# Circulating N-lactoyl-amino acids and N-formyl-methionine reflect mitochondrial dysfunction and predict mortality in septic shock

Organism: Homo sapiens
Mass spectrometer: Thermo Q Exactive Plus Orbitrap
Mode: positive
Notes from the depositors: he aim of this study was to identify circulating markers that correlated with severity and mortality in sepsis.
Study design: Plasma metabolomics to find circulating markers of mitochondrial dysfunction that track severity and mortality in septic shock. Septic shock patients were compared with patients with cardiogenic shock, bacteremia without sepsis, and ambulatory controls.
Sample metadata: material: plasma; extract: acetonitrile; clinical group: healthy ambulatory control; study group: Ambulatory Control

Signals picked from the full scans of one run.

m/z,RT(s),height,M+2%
390.982,413,7.1e4,-
727.029,413,6.4e4,-
357.233,413,6.1e4,-
204.098,413,5.3e4,-
372.995,413,4.3e4,-
190.108,413,4.3e4,-
429.023,413,4.2e4,-
345.022,413,3.9e4,-
85.040,414,1.8e5,-
171.077,414,8.6e4,-
104.107,414,6.8e4,-
484.116,414,6.5e4,-
87.046,414,4.7e4,-
84.045,416,5.4e5,-
342.189,416,4.3e5,-
80.050,416,3.5e5,-
419.178,416,1.3e5,-
450.159,416,1.0e5,-
478.993,416,5.3e4,-
660.082,416,4.5e4,-
522.203,417,8.5e5,5
173.129,417,3.7e5,-
359.044,417,3.3e5,-
176.103,417,3.1e5,-
325.113,417,2.2e5,-
257.074,417,1.9e5,-
129.102,417,1.1e5,-
370.999,417,1.1e5,-
487.166,417,1.1e5,-
85.028,417,8.2e4,-
232.141,417,7.0e4,-
227.064,417,6.5e4,-
368.002,417,6.3e4,-
288.088,417,5.8e4,-
283.160,417,5.8e4,-
412.964,417,5.6e4,-
835.213,417,5.3e4,-
403.008,417,4.9e4,-
271.090,417,4.7e4,-
163.060,417,4.5e4,-
505.176,417,4.3e4,-
436.983,417,4.3e4,-
549.140,417,4.1e4,-
171.090,417,4.1e4,-
145.050,417,3.6e4,-
268.101,417,3.5e4,-
527.159,418,8.2e5,-
331.148,418,4.1e5,-
543.132,418,2.5e5,-
300.167,418,1.9e5,-
97.029,418,6.3e4,-
277.140,418,5.1e4,-
261.077,418,4.8e4,-
175.108,418,4.6e4,-
347.122,419,1.6e5,-
131.053,419,1.4e5,-
381.026,419,1.2e5,-
218.150,419,1.2e5,-
353.142,419,1.2e5,-
239.139,419,8.4e4,-
317.132,419,7.8e4,-
156.084,419,6.8e4,-
156.070,419,6.5e4,-
323.153,419,5.5e4,-
194.103,419,5.4e4,-
377.146,419,3.8e4,-
260.075,419,3.4e4,-
281.049,420,9.8e4,-
332.193,420,7.9e4,-
436.143,420,7.7e4,-
336.009,420,6.6e4,-
289.072,420,6.2e4,-
82.053,420,4.0e4,-
247.177,420,3.9e4,-
169.058,422,3.0e5,-
247.140,422,2.6e5,-
359.125,422,2.0e5,-
219.134,422,1.6e5,-
255.134,422,1.5e5,-
234.918,422,1.0e5,-
157.074,422,9.7e4,-
198.085,422,8.5e4,-
324.149,422,5.3e4,-
296.172,422,5.0e4,-
339.079,422,4.9e4,-
330.098,422,4.6e4,-
284.172,422,3.6e4,-
291.155,423,6.1e5,-
297.175,423,5.1e5,-
114.092,423,5.0e5,-
88.076,423,4.8e5,-
75.055,423,4.8e5,-
314.183,423,2.4e5,-
124.087,423,2.3e5,-
84.081,423,1.2e5,-
430.162,423,1.2e5,-
218.109,423,1.1e5,-
98.071,423,8.4e4,-
132.077,423,6.9e4,-
132.085,423,5.9e4,-
318.130,423,5.6e4,-
501.199,423,5.4e4,-
273.144,423,5.2e4,-
189.124,423,4.5e4,-
571.069,423,3.8e4,-
457.161,423,3.7e4,-
93.045,423,3.6e4,-
263.013,424,7.8e5,8
74.097,424,2.6e5,-
304.162,424,1.7e5,-
428.037,424,7.5e4,-
320.035,424,6.6e4,-
103.050,424,4.6e4,-
119.082,424,4.5e4,-
151.048,424,4.4e4,-
316.069,424,3.9e4,-
261.088,424,3.7e4,-
278.987,425,4.9e5,11
284.995,425,1.9e5,-
322.077,425,1.4e5,-
306.977,425,9.2e4,-
344.059,425,6.9e4,-
156.070,425,6.6e4,-
156.083,425,5.7e4,-
334.137,425,3.9e4,-
262.081,425,3.4e4,-
142.027,427,1.3e5,-
185.033,427,1.1e5,-
155.043,427,7.6e4,-
164.921,427,6.8e4,-
504.180,427,5.7e4,-
386.124,427,5.6e4,-
446.136,427,4.7e4,-
229.088,427,4.7e4,-
178.059,428,1.7e5,-
214.059,428,5.3e4,-
305.146,428,4.2e4,-
233.150,429,3.2e5,-
204.135,430,1.9e5,-
211.108,430,1.4e5,-
226.116,430,1.3e5,-
290.146,430,1.1e5,-
242.090,430,1.1e5,-
194.033,430,4.6e4,-
275.172,430,3.8e4,-
375.099,432,7.7e4,-
302.135,433,1.3e5,-
196.010,433,6.4e4,-
370.074,434,6.2e4,-
251.160,434,4.9e4,-
314.112,434,4.1e4,-
298.138,436,6.7e4,-
257.180,436,4.3e4,-
206.056,438,5.8e5,-
262.051,438,3.5e5,-
318.177,438,1.4e5,-
290.171,438,7.6e4,-
286.087,438,4.0e4,-
284.033,438,3.9e4,-
222.029,439,1.4e5,-
232.141,439,4.1e4,-
427.096,441,5.4e4,-
259.140,442,5.2e4,-
392.982,442,4.2e4,-
290.146,443,1.3e5,-
279.155,443,6.0e4,-
132.077,443,3.5e4,-
254.976,446,4.3e4,-
184.108,446,3.4e4,-
217.155,446,3.4e4,-
276.156,447,3.8e5,-
262.140,447,6.1e4,-
231.134,447,3.6e4,-
146.129,448,5.5e4,-
689.211,451,1.9e5,-
132.077,451,3.4e4,-
102.055,452,5.8e5,-
188.116,452,3.7e5,-
375.224,452,2.1e5,-
684.256,452,1.3e5,-
172.108,452,5.3e4,-
705.186,452,3.8e4,-
451.005,452,3.5e4,-
164.074,454,6.7e5,6
158.129,454,6.8e4,-
71.060,454,3.5e4,-
204.148,455,1.9e5,-
244.166,455,4.4e4,-
399.145,456,1.5e5,-
242.642,461,2.0e5,-
184.920,461,6.0e4,-
185.990,463,5.7e4,-
207.972,463,3.5e4,-
97.040,464,9.7e4,-
361.020,464,6.8e4,-
146.926,464,3.7e4,-
144.928,465,4.3e5,-
236.998,465,1.8e5,-
168.946,465,1.3e5,-
239.002,465,1.0e5,-
214.032,465,6.7e4,-
258.980,465,6.6e4,-
279.686,465,5.9e4,-
242.908,465,5.2e4,-
250.892,465,4.9e4,-
157.170,465,3.8e4,-
142.939,466,5.6e4,-
226.905,466,4.0e4,-
226.988,466,3.8e4,-
224.139,466,3.6e4,-
188.140,468,5.7e5,-
89.035,470,1.0e5,-
174.124,472,2.0e5,-
289.151,473,4.0e4,-
221.150,474,7.5e4,-
202.886,474,3.8e4,-
262.907,476,7.3e4,-
164.008,476,7.1e4,-
78.956,476,5.7e4,-
142.948,477,5.5e5,-
88.076,477,5.1e5,-
164.930,477,4.1e5,-
144.113,477,3.3e5,-
220.926,477,1.4e5,-
180.904,477,1.3e5,-
186.912,477,1.0e5,-
172.108,477,4.9e4,-
284.889,477,4.1e4,-
236.900,477,3.8e4,-
260.172,477,3.4e4,-
75.055,478,5.5e5,-
190.132,478,2.7e5,-
367.991,478,1.8e5,-
339.038,478,1.1e5,-
389.973,478,1.1e5,-
141.114,478,7.5e4,-
160.902,478,5.7e4,-
126.103,478,4.2e4,-
457.021,478,3.6e4,-
465.968,478,3.4e4,-
70.065,479,3.9e5,-
118.123,479,3.0e5,-
211.117,479,1.5e5,-
233.098,479,5.6e4,-
315.067,481,6.2e4,-
325.047,481,4.0e4,-
158.093,482,7.2e5,-
205.155,482,6.4e5,-
295.078,482,1.0e5,-
241.065,482,9.2e4,-
129.114,482,7.9e4,-
175.151,482,6.4e4,-
489.192,482,5.8e4,-
175.083,482,4.9e4,-
301.086,482,3.9e4,-
185.092,482,3.6e4,-
219.083,483,6.5e5,-
80.050,483,3.6e5,-
145.108,483,1.9e5,-
235.057,483,1.7e5,-
175.092,483,1.6e5,-
175.147,483,8.6e4,-
146.093,483,8.5e4,-
253.096,483,8.0e4,-
520.121,483,7.4e4,-
87.079,483,6.7e4,-
148.108,483,6.7e4,-
173.103,483,5.2e4,-
275.038,483,5.1e4,-
257.039,483,4.9e4,-
373.155,483,4.5e4,-
415.176,483,4.4e4,-
259.076,483,4.3e4,-
389.128,483,4.2e4,-
564.084,483,4.1e4,-
371.212,484,3.1e5,-
112.087,484,2.5e5,-
177.061,484,2.1e5,-
393.194,484,9.5e4,-
179.090,484,8.8e4,-
217.054,484,6.4e4,-
542.103,484,5.5e4,-
491.169,484,5.2e4,-
363.246,484,5.0e4,-
533.156,484,4.0e4,-
349.230,486,8.9e5,-
70.065,486,7.1e5,-
213.075,486,3.4e5,-
175.134,486,1.6e5,-
351.172,486,6.3e4,-
131.129,486,6.2e4,-
215.073,486,3.6e4,-
193.036,486,3.4e4,-
131.090,487,4.7e5,-
117.074,487,4.5e5,-
129.102,487,3.5e5,46
157.108,487,1.8e5,-
85.076,487,1.3e5,-
123.594,487,7.0e4,-
87.079,487,6.8e4,-
387.170,487,6.2e4,-
128.082,487,5.3e4,-
225.208,487,5.1e4,-
108.056,487,4.4e4,-
158.093,488,9.2e5,-
191.139,488,8.6e5,-
207.051,488,2.8e5,-
252.134,488,2.5e5,-
147.106,488,1.8e5,-
365.188,488,1.7e5,-
114.103,488,1.2e5,-
73.063,488,8.4e4,-
477.150,488,7.9e4,-
146.081,488,7.5e4,-
111.092,488,6.3e4,-
154.061,488,6.0e4,-
132.077,488,5.6e4,-
116.082,488,4.9e4,-
361.122,488,4.6e4,-
323.166,488,4.1e4,-
195.121,488,4.1e4,-
252.972,488,4.0e4,-
511.173,488,3.5e4,-
343.206,488,3.4e4,-
333.033,488,3.4e4,-
114.066,489,2.9e5,-
144.982,489,2.9e5,-
147.118,489,2.3e5,-
85.040,489,1.6e5,-
116.090,489,1.5e5,-
74.024,489,1.4e5,-
130.091,489,1.2e5,-
116.075,489,7.8e4,-
149.120,489,7.2e4,-
479.123,489,6.4e4,-
133.102,489,6.0e4,-
147.172,489,5.6e4,-
533.276,489,5.2e4,-
505.151,489,4.4e4,-
162.126,490,1.2e5,-
175.102,490,9.0e4,-
112.076,490,8.2e4,-
116.066,490,6.0e4,-
143.118,490,4.8e4,-
131.084,490,4.8e4,-
174.954,490,3.6e4,-
148.110,492,3.4e5,-
175.042,492,2.4e5,-
183.110,492,1.6e5,-
175.136,492,1.3e5,-
97.076,492,1.2e5,-
175.087,492,1.0e5,-
345.148,492,9.6e4,-
176.389,492,6.5e4,-
457.141,492,6.0e4,-
87.046,492,5.8e4,-
205.092,492,5.7e4,-
321.225,492,4.1e4,-
609.267,492,3.9e4,-
117.068,492,3.8e4,-
77.070,492,3.5e4,-
435.160,492,3.4e4,-
129.102,493,9.1e5,-
99.092,493,7.3e5,-
128.071,493,5.8e5,-
88.076,493,5.4e5,-
359.164,493,3.8e5,-
100.076,493,3.5e5,-
185.069,493,3.1e5,-
98.097,493,2.6e5,-
155.079,493,2.3e5,-
293.218,493,1.9e5,-
144.102,493,1.6e5,-
85.065,493,1.3e5,-
337.182,493,1.3e5,-
117.102,493,1.3e5,-
101.107,493,1.2e5,-
99.067,493,1.1e5,-
113.107,493,9.7e4,-
527.252,493,9.5e4,-
315.200,493,9.4e4,-
327.009,493,8.9e4,-
375.138,493,8.8e4,-
98.060,493,8.7e4,-
279.203,493,8.5e4,-
135.101,493,8.5e4,-
134.094,493,7.6e4,-
173.862,493,7.6e4,-
485.144,493,6.3e4,-
463.161,493,5.8e4,-
439.203,493,5.4e4,-
239.106,493,5.1e4,-
267.072,493,4.5e4,-
247.043,493,4.5e4,-
493.119,493,4.2e4,-
499.132,493,4.1e4,-
405.086,493,3.4e4,-
289.054,494,2.0e5,-
124.087,494,1.7e5,-
311.035,494,1.6e5,-
